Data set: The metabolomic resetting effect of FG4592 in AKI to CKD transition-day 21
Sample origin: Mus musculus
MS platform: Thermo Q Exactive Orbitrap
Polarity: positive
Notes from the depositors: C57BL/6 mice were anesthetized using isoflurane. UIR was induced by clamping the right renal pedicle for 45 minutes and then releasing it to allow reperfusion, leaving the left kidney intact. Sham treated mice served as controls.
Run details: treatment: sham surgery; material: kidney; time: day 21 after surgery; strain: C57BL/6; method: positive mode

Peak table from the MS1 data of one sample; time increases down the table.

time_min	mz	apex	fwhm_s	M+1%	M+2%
2.43	231.0	3.6e5	10	-	-
2.43	349.1	2.4e5	10	-	-
2.46	127.0	2.7e6	6	11	-
2.46	160.0	1.1e6	26	10	-
2.46	187.1	2.7e5	6	-	-
2.46	176.1	2.5e5	21	-	-
2.46	117.1	2.3e5	15	-	-
2.48	145.0	3.0e6	22	-	-
2.48	294.2	1.9e6	15	13	-
2.48	313.1	7.2e5	7	-	-
2.48	276.1	6.1e5	13	-	-
2.48	216.1	4.8e5	7	-	-
2.48	249.1	3.4e5	19	-	-
2.48	121.1	2.5e5	9	-	-
2.48	148.0	2.5e5	9	-	-
2.48	174.1	2.3e5	14	-	-
2.48	179.1	2.2e5	32	-	-
2.50	127.0	2.8e6	6	-	-
2.50	102.1	1.6e6	6	-	-
2.50	127.1	1.0e6	7	-	-
2.50	104.1	9.6e5	7	-	-
2.50	205.1	4.8e5	7	-	-
2.50	140.1	4.1e5	14	-	-
2.50	206.1	3.6e5	28	-	-
2.50	140.0	2.6e5	30	-	-
2.50	229.2	2.1e5	14	-	-
2.53	213.1	8.7e5	12	-	-
2.53	99.0	3.6e5	9	-	-
2.53	174.1	3.5e5	15	-	-
2.53	115.1	2.5e5	16	-	-
2.55	102.1	1.9e6	7	12	-
2.55	284.1	9.7e5	7	-	-
2.55	114.1	6.8e5	26	-	-
2.55	160.1	5.9e5	12	21	-
2.55	169.0	4.9e5	7	-	-
2.55	200.1	4.6e5	9	-	-
2.55	99.1	4.3e5	7	-	-
2.55	98.1	3.9e5	9	-	-
2.55	231.2	3.4e5	9	-	-
2.55	187.1	2.9e5	6	-	-
2.55	221.2	2.5e5	23	-	-
2.55	217.2	2.5e5	7	-	-
2.58	160.0	9.8e5	14	12	-
2.58	156.0	8.5e5	9	-	-
2.58	169.0	8.2e5	7	-	-
2.58	115.0	8.1e5	15	-	-
2.58	133.1	6.7e5	9	-	-
2.58	193.0	6.4e5	298	-	-
2.58	219.1	5.4e5	6	-	-
2.58	190.0	5.1e5	63	-	-
2.58	88.0	5.0e5	23	-	-
2.58	317.1	3.2e5	32	-	-
2.58	112.1	3.0e5	58	-	-
2.58	331.3	2.8e5	169	-	-
2.58	175.1	2.1e5	6	-	-
2.60	127.0	3.0e6	9	-	-
2.60	145.0	3.0e6	6	-	-
2.60	410.3	2.2e6	12	24	2
2.60	159.0	1.9e6	6	-	-
2.60	153.0	8.8e5	9	-	-
2.60	90.1	7.2e5	12	-	-
2.60	133.1	2.4e5	7	-	-
2.60	188.1	2.2e5	25	-	-
2.60	153.1	2.2e5	15	-	-
2.62	113.0	2.6e6	13	-	-
2.62	213.1	6.1e5	7	13	24
2.62	133.1	5.3e5	12	-	-
2.62	247.1	4.6e5	7	-	-
2.62	147.1	3.3e5	13	-	-
2.62	153.1	3.2e5	7	-	-
2.62	135.1	3.1e5	35	-	-
2.62	121.1	3.0e5	7	-	-
2.62	187.1	2.9e5	7	-	-
2.62	170.1	2.8e5	64	-	-
2.65	127.0	2.5e6	7	13	29
2.65	268.1	2.0e6	13	15	11
2.65	107.0	9.8e5	313	15	20
2.65	127.1	9.5e5	12	-	-
2.65	138.0	8.5e5	7	19	28
2.65	131.1	5.1e5	14	-	-
2.65	98.1	3.6e5	12	-	-
2.65	169.1	3.6e5	7	-	-
2.65	173.0	2.4e5	35	-	-
2.65	204.1	2.3e5	13	-	-
2.65	115.1	2.2e5	32	-	-
2.67	159.0	2.0e6	9	-	-
2.67	206.1	3.1e5	4	-	-
2.67	174.1	2.5e5	15	-	-
2.70	145.0	2.8e6	9	-	-
2.70	160.0	9.6e5	4	-	-
2.70	152.1	9.3e5	23	-	-
2.70	182.1	6.8e5	15	-	-
2.70	151.1	5.8e5	29	16	-
2.70	119.1	5.7e5	13	-	-
2.70	249.1	4.1e5	28	-	-
2.70	99.0	3.8e5	42	-	-
2.70	121.1	3.6e5	25	-	-
2.70	214.1	3.5e5	7	-	-
2.70	155.1	2.7e5	13	-	-
2.72	114.0	1.6e6	18	17	-
2.72	284.1	1.3e6	18	16	-
2.72	224.1	9.9e5	16	-	-
2.72	115.0	7.4e5	30	-	-
2.72	160.1	6.2e5	22	-	-
2.72	237.2	4.1e5	9	-	-
2.72	167.1	2.3e5	32	-	-
2.72	175.0	2.3e5	13	-	-
2.74	273.1	2.5e6	7	-	-
2.74	152.1	1.0e6	7	-	-
2.74	159.0	9.0e5	9	-	-
2.74	295.1	5.3e5	6	-	-
2.74	254.0	2.8e5	9	-	-
2.74	237.0	2.2e5	7	-	-
2.74	179.1	2.1e5	13	-	-
2.77	127.0	2.7e6	12	-	-
2.77	144.1	1.2e6	19	12	-
2.77	136.1	9.2e5	22	-	-
2.77	405.1	5.0e5	9	-	-
2.77	175.0	3.7e5	9	-	-
2.77	112.0	3.3e5	70	-	-
2.79	199.2	1.2e6	29	11	-
2.79	156.0	9.3e5	18	-	-
2.79	120.1	8.9e5	18	-	-
2.79	144.1	6.2e5	7	-	-
2.79	239.1	3.5e5	7	-	-
2.79	168.1	3.5e5	79	-	-
2.79	312.1	3.4e5	10	-	-
2.79	158.0	2.3e5	18	-	-
2.79	122.1	2.2e5	29	-	-
2.82	171.1	2.0e6	26	-	-
2.82	128.1	1.8e6	29	-	-
2.82	144.1	1.2e6	4	11	-
2.82	160.0	1.2e6	10	-	-
2.82	129.1	7.2e5	9	-	-
2.82	144.1	6.9e5	15	-	-
2.82	119.1	5.0e5	13	-	-
2.82	213.1	4.2e5	13	-	-
2.82	153.1	4.0e5	18	-	-
2.82	112.0	3.4e5	31	-	-
2.82	84.1	2.5e5	31	-	-
2.82	228.1	2.4e5	9	-	-
2.84	324.2	3.8e6	18	-	-
2.84	126.1	1.1e6	35	-	-
2.84	169.1	4.0e5	22	-	-
2.84	287.2	2.2e5	18	-	-
2.87	145.0	3.0e6	12	-	-
2.87	205.1	2.3e6	6	-	-
2.87	113.0	2.1e6	7	-	-
2.87	102.1	1.9e6	29	8	-
2.87	102.1	1.7e6	64	9	-
2.87	237.2	4.7e5	15	-	-
2.87	124.1	4.2e5	6	-	-
2.87	222.1	3.1e5	45	-	-
2.87	187.1	3.1e5	16	-	-
2.87	211.1	2.3e5	19	-	-
2.87	154.1	2.3e5	8	-	-
2.89	199.2	1.1e6	16	15	6
2.89	98.1	3.1e5	10	-	-
2.92	114.1	8.1e5	45	-	-
2.92	144.1	7.2e5	15	16	-
2.92	114.1	7.0e5	18	-	-
2.92	307.0	2.8e5	22	-	-
2.92	187.1	2.7e5	10	-	-
2.92	127.1	2.1e5	14	-	-
2.94	127.0	2.7e6	13	-	-
2.94	150.0	2.0e6	13	-	-
2.94	159.0	1.5e6	9	-	-
2.94	133.1	1.4e6	12	15	18
2.94	537.2	1.4e6	15	24	-
2.94	259.1	9.3e5	7	-	-
2.94	325.2	8.0e5	26	-	-
2.94	230.0	5.3e5	7	-	-
2.94	182.0	5.2e5	12	18	-
2.94	182.1	4.7e5	6	20	-
2.94	137.1	4.4e5	40	-	-
2.94	291.1	4.3e5	19	-	-
2.94	171.1	3.9e5	10	-	-
2.94	247.0	3.6e5	7	-	-
2.94	217.2	3.1e5	29	-	-
2.94	142.1	3.0e5	81	-	-
2.97	145.0	2.9e6	23	5	-
2.97	113.0	2.1e6	10	-	-
2.97	171.1	2.0e6	6	-	-
2.97	143.0	1.3e6	55	-	-
2.97	111.1	1.1e6	50	-	-
2.97	160.1	6.1e5	10	20	25
2.97	221.1	6.0e5	60	-	-
2.97	107.1	5.0e5	50	-	-
2.97	83.1	4.5e5	74	-	-
2.97	202.2	4.0e5	12	-	-
2.97	115.1	3.1e5	13	-	-
2.97	162.1	2.6e5	22	-	-
2.97	179.1	2.3e5	17	-	-
2.97	117.1	2.2e5	32	-	-
2.99	205.1	2.2e6	6	18	-
2.99	144.1	1.3e6	20	9	11
2.99	160.0	9.7e5	9	-	-
2.99	264.1	9.4e5	6	-	-
2.99	138.1	5.4e5	7	-	-
2.99	125.1	4.1e5	19	-	-
